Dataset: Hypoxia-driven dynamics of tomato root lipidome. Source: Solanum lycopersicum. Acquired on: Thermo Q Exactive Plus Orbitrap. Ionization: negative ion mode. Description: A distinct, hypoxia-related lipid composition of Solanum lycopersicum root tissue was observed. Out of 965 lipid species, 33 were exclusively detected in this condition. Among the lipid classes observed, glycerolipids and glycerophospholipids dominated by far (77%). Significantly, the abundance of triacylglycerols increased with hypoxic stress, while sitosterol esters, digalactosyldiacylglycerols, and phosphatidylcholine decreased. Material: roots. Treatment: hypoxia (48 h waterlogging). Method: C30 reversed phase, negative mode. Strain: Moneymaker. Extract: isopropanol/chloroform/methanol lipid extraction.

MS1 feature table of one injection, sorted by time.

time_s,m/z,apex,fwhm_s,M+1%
122,341.2334,6.2e4,53,-
125,373.1692,7.8e4,26,-
125,507.2728,6.0e4,11,-
126,100.9245,6.3e5,10,-
126,148.9379,1.7e5,65,-
126,129.9352,8.7e4,38,-
126,295.1374,5.5e4,21,-
130,147.9260,5.8e4,93,-
131,416.3748,8.1e4,10,-
133,135.9013,1.0e5,38,-
134,293.8699,2.9e5,46,27
134,565.3342,2.7e5,30,26
134,170.8323,1.0e5,10,-
136,130.9277,4.5e5,70,-
136,115.9153,2.0e5,41,-
136,319.8173,1.7e5,13,-
136,144.9166,1.5e5,45,-
136,199.8044,1.4e5,6,-
136,277.8748,1.3e5,32,-
136,305.2157,8.7e4,33,-
137,173.9253,6.0e5,124,-
137,321.8143,1.6e5,8,-
137,526.3151,1.5e5,33,32
137,132.8990,1.4e5,30,-
137,168.8353,6.8e4,16,-
137,172.8294,6.2e4,8,-
139,101.9400,3.7e5,180,-
139,293.2124,3.6e5,30,20
139,477.2818,3.2e5,30,17
139,217.8535,1.6e5,262,-
139,116.9237,1.3e5,11,-
139,112.9978,7.2e4,24,-
139,193.9306,7.2e4,10,-
139,251.1482,6.5e4,26,-
141,433.1811,1.1e5,22,33
141,165.8935,7.8e4,38,-
141,112.9810,6.1e4,17,-
141,667.0626,5.8e4,22,-
142,438.2627,1.7e5,26,20
142,132.9271,6.1e4,11,-
